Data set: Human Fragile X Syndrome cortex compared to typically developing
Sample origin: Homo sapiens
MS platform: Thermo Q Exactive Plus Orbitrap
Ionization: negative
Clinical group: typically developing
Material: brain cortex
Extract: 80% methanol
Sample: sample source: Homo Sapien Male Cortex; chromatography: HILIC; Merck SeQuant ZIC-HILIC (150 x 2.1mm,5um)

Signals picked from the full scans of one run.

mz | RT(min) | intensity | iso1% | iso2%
90.008 | 1.28 | 2.2e5 | - | -
131.035 | 1.28 | 9.4e4 | - | -
134.046 | 1.28 | 4.9e4 | - | -
213.089 | 1.28 | 3.5e4 | - | -
108.055 | 1.33 | 3.2e4 | - | -
139.006 | 1.33 | 2.8e4 | - | -
121.028 | 1.35 | 2.2e5 | - | -
114.935 | 1.37 | 3.5e4 | - | -
804.532 | 1.40 | 4.3e4 | - | -
149.060 | 1.40 | 3.1e4 | - | -
835.535 | 1.42 | 3.0e5 | 47 | 25
806.547 | 1.42 | 2.8e5 | 47 | 21
905.623 | 1.42 | 1.6e5 | - | -
661.440 | 1.42 | 1.2e5 | 47 | 13
857.520 | 1.42 | 1.1e5 | 75 | -
883.536 | 1.42 | 7.9e4 | 37 | -
810.529 | 1.42 | 7.1e4 | - | -
838.561 | 1.42 | 7.1e4 | 50 | -
760.515 | 1.42 | 5.7e4 | 52 | -
863.566 | 1.42 | 5.1e4 | - | -
489.278 | 1.42 | 4.0e4 | 32 | -
394.772 | 1.42 | 3.7e4 | - | -
809.519 | 1.42 | 3.5e4 | - | -
393.263 | 1.42 | 3.2e4 | - | -
814.561 | 1.42 | 3.1e4 | - | -
564.345 | 1.43 | 3.0e4 | 40 | -
786.529 | 1.45 | 1.8e5 | 49 | -
239.059 | 1.45 | 1.6e5 | - | -
878.604 | 1.45 | 1.4e5 | 53 | 20
916.658 | 1.45 | 1.0e5 | 55 | -
416.761 | 1.45 | 8.5e4 | 53 | -
886.609 | 1.45 | 6.5e4 | 60 | -
862.609 | 1.45 | 5.3e4 | 51 | -
919.638 | 1.45 | 3.9e4 | - | -
87.618 | 1.45 | 3.7e4 | - | -
874.610 | 1.45 | 3.3e4 | 60 | -
98.738 | 1.45 | 3.0e4 | - | -
393.769 | 1.45 | 2.9e5 | 50 | -
904.619 | 1.47 | 3.1e5 | - | -
690.905 | 1.47 | 2.6e5 | 81 | -
